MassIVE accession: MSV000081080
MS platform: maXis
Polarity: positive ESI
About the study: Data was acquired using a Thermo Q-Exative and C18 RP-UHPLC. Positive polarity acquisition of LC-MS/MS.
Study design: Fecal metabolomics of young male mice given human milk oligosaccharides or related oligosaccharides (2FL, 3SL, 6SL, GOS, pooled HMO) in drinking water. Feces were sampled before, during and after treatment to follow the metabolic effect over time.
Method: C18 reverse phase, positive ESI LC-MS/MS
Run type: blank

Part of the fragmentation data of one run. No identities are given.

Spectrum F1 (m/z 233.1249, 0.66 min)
168.9714	100.00
197.0381	43.82
202.9389	40.45
140.9778	37.65
106.9888	37.08
215.0904	37.08
99.0047	36.52
173.0138	36.52
180.9607	36.52
199.9319	35.96
143.0031	35.40
216.9487	35.40
168.9238	34.84
172.9379	34.28
138.9621	33.72
200.9445	33.15
150.9192	32.03
187.9315	32.03
193.9611	32.03
219.9651	32.03
166.9233	30.91
204.9490	30.91
84.9554	30.35
97.9886	30.35
198.9256	30.35
216.8890	30.35
180.9206	29.22
199.9060	29.22
212.9164	28.66
230.9960	28.66
140.9164	28.10
196.0766	26.98
207.0118	26.98
212.0529	26.98
214.9639	26.98
98.9731	26.42

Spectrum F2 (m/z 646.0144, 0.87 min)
644.0068	100.00
384.8469	13.39
451.4721	12.92
547.1666	12.28
345.8419	12.12
299.1802	11.96
429.8528	11.00
449.9528	11.00
566.4221	10.85
502.8094	10.69
471.9188	10.37
339.2889	10.05
552.8312	10.05
570.4365	10.05
340.2197	9.73
409.0395	9.73
644.1219	9.41
349.2181	9.25
362.1032	9.25
539.4238	9.25
225.0506	9.09
413.1768	9.09
524.8321	9.09
432.3210	8.93
480.7960	8.93
416.7688	8.77
458.8475	8.77
495.8150	8.77
354.8727	8.61
540.2460	8.61
453.8661	8.45
530.9617	8.45
380.9658	8.29
432.8834	8.29
584.8128	8.14
623.9943	8.14

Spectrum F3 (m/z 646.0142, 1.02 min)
644.0078	100.00
491.2263	15.32
369.3759	13.70
505.8560	12.43
376.9797	12.07
444.3533	11.89
369.9149	11.53
446.8628	11.53
357.2058	11.35
512.3015	11.35
212.9197	10.99
358.8571	10.99
387.1351	10.99
512.3915	10.99
287.0463	10.63
585.9911	10.63
159.0009	10.09
497.9508	9.73
195.0034	9.37
359.0040	9.37
359.2263	9.37
505.3911	9.37
558.0081	9.37
204.9773	9.19
338.1181	9.19
341.2280	9.19
471.2323	9.19
556.0188	9.19
211.1365	9.01
466.8537	9.01
404.9344	8.83
408.9769	8.83
457.8218	8.83
534.8257	8.83
605.2438	8.83
423.1035	8.65

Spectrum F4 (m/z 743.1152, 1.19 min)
622.0275	100.00
623.0348	34.06
122.0952	29.32
105.0683	21.52
644.0493	15.93
558.0100	15.59
70.8950	14.92
540.0068	13.22
428.4940	13.05
424.8681	12.37
587.1904	12.37
420.8823	12.20
645.0914	12.20
572.1237	12.04
482.9258	11.87
523.2897	11.87
370.8793	11.69
621.8463	11.69
547.7298	11.02
106.0726	10.51
442.7752	10.51
578.8527	10.51
624.0195	10.51
506.1068	10.34
130.0635	10.00
197.1331	10.00
521.1046	10.00
415.9740	9.83
644.0012	9.83
174.0404	9.66
452.7193	9.66
439.9561	9.49
533.4478	9.49
648.0182	9.49
489.0086	9.32
563.9742	9.32

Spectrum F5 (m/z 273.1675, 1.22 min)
234.9535	100.00
216.9421	35.40
252.9578	32.57
273.1661	30.08
248.9419	14.33
198.9323	13.81
158.9301	13.10
174.9831	13.10
215.1009	12.39
114.8687	12.21
245.9336	12.04
257.9167	11.86
169.0180	11.68
98.9750	11.15
135.0113	11.15
221.9255	11.15
128.9865	10.97
271.1530	10.97
177.0694	10.80
246.9479	10.80
144.0916	10.44
152.9555	10.44
149.0834	10.09
209.9366	10.09
158.9783	9.91
91.0520	9.74
138.9644	9.74
260.9169	9.74
84.9648	9.56
129.0520	9.38
196.9153	9.38
237.0033	9.38
175.0331	9.03
182.9881	8.85
211.1510	8.85
244.9409	8.85

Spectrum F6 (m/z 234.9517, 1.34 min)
234.9502	100.00
166.9644	18.24
216.9411	17.80
134.9446	16.93
152.9504	14.33
196.9181	11.29
204.0193	11.29
118.9440	11.00
178.0495	11.00
126.0747	10.85
168.9253	10.13
197.0452	10.13
99.0423	9.99
112.1534	9.99
218.9404	9.99
103.0186	9.84
125.9430	9.55
220.0919	9.55
118.9164	9.26
121.0586	9.26
120.9492	9.12
172.9510	9.12
213.9653	9.12
141.0179	8.97
198.9372	8.97
213.1519	8.97
124.8789	8.83
142.0064	8.83
131.9246	8.54
101.0546	8.39
158.9893	8.39
185.0430	8.39
99.9823	8.25
176.9927	8.25
123.0219	8.11
134.0107	8.11

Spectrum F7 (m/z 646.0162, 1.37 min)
644.0119	100.00
435.8376	12.72
411.8728	11.85
491.5263	11.67
213.1287	11.50
215.0543	11.50
428.8561	11.50
534.9961	11.32
417.1100	10.46
437.1792	10.46
529.7945	10.46
454.9006	10.28
333.2160	10.11
339.0877	10.11
533.3420	9.93
533.8242	9.93
643.2699	9.93
644.1122	9.93
341.8976	9.75
414.9002	9.75
472.8484	9.75
477.3544	9.75
494.7755	9.75
453.8493	9.41
501.2214	9.41
630.2424	9.41
341.2289	9.23
357.4202	9.23
225.1074	9.06
445.4984	9.06
506.4198	9.06
532.9381	8.89
492.3023	8.54
235.0243	8.36
476.2995	8.36
571.0779	8.36

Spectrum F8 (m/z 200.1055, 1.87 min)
174.9770	100.00
156.9613	62.70
138.9526	46.68
176.9816	46.00
138.9604	45.12
156.9746	44.43
144.0834	40.43
140.9592	37.28
120.9522	26.49
175.9749	20.21
158.9666	18.64
96.9973	16.03
194.9869	16.03
152.0987	15.67
107.0855	14.28
154.0746	14.11
143.0758	12.72
166.9612	12.55
177.0143	12.02
138.9996	11.85
154.1577	11.85
121.9505	11.50
140.0493	11.32
155.0723	11.32
106.9908	11.15
126.1305	11.15
110.0809	10.97
192.9822	10.80
149.9610	10.63
160.9900	10.63
189.0533	10.46
152.9520	10.28
157.9639	10.28
159.9675	10.28
173.0059	10.28
196.9014	10.28

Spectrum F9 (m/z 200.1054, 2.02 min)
174.9784	100.00
176.9800	52.05
138.9666	42.26
158.9699	40.70
156.9692	38.16
140.9607	26.03
122.9480	24.66
144.0774	23.49
138.9516	23.10
125.0034	21.13
90.0089	19.18
194.9938	18.40
175.9710	17.61
84.9594	17.03
193.9833	15.26
150.9950	14.87
104.9567	14.09
128.0670	13.31
162.9432	13.31
116.0586	13.11
158.9211	13.11
170.9610	13.11
182.9613	13.11
135.0391	12.92
90.0428	12.72
107.0505	12.72
156.0220	12.52
98.9711	12.33
157.9964	12.33
175.9944	12.33
128.9978	11.94
131.9542	11.94
183.9468	11.94
116.9310	11.74
117.0588	11.74
120.9362	11.74

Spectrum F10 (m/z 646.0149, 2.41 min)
644.0054	100.00
302.8976	14.83
434.8174	14.10
488.7712	13.93
339.8716	11.40
461.8164	11.40
485.2747	11.40
564.0497	11.21
420.8414	11.03
426.9029	10.85
500.7810	10.85
576.2537	10.67
615.2261	10.67
366.8665	10.31
456.2751	10.31
504.9402	10.31
311.8827	10.13
136.0760	9.95
415.2162	9.95
488.4680	9.95
138.0544	9.58
348.9508	9.58
557.0557	9.58
471.2284	9.41
489.2899	9.41
608.7296	9.41
371.9750	9.22
485.3798	9.04
491.4294	9.04
492.9024	9.04
609.0730	9.04
470.9608	8.86
498.7322	8.86
512.8149	8.86
427.3384	8.68
491.1430	8.68

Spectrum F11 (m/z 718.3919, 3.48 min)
246.1442	100.00
133.0604	57.42
537.7826	46.70
120.0798	45.73
213.0850	43.43
229.1180	33.40
247.1454	28.78
201.1252	27.95
595.8235	27.47
219.1517	25.83
495.7650	25.66
604.3516	25.49
173.1274	23.85
537.2794	22.86
213.1587	22.36
186.1253	21.88
587.3405	21.39
110.0704	20.56
431.2410	19.74
546.7842	19.74
345.2168	18.42
367.7120	18.09
129.1021	17.93
185.0915	17.93
538.2925	17.93
488.2360	17.43
185.1637	17.27
553.2587	17.27
195.0765	17.10
587.8115	17.10
481.7641	16.94
102.0530	16.44
231.1001	16.44
443.2432	16.28
456.2577	16.11
586.8180	16.11

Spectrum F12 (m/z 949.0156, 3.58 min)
345.1767	100.00
169.0977	45.63
240.1333	28.39
346.1782	22.28
141.1023	16.22
327.1696	14.73
199.1820	11.73
727.3963	11.62
777.4331	10.34
248.1226	9.75
444.2418	9.59
170.1030	8.95
177.0882	8.73
227.1771	8.51
200.1840	8.03
677.8655	7.18
604.8345	6.70
777.9386	6.43
728.3885	6.21
330.1672	6.11
347.1779	6.00
259.0960	5.79
159.0784	5.41
866.5388	5.25
727.8894	5.14
776.9243	5.14
360.1484	5.09
326.2546	4.98
299.1722	4.87
570.2282	4.82
613.3459	4.82
678.3727	4.82
169.1293	4.71
827.0916	4.55
228.1856	4.34
678.8708	4.23
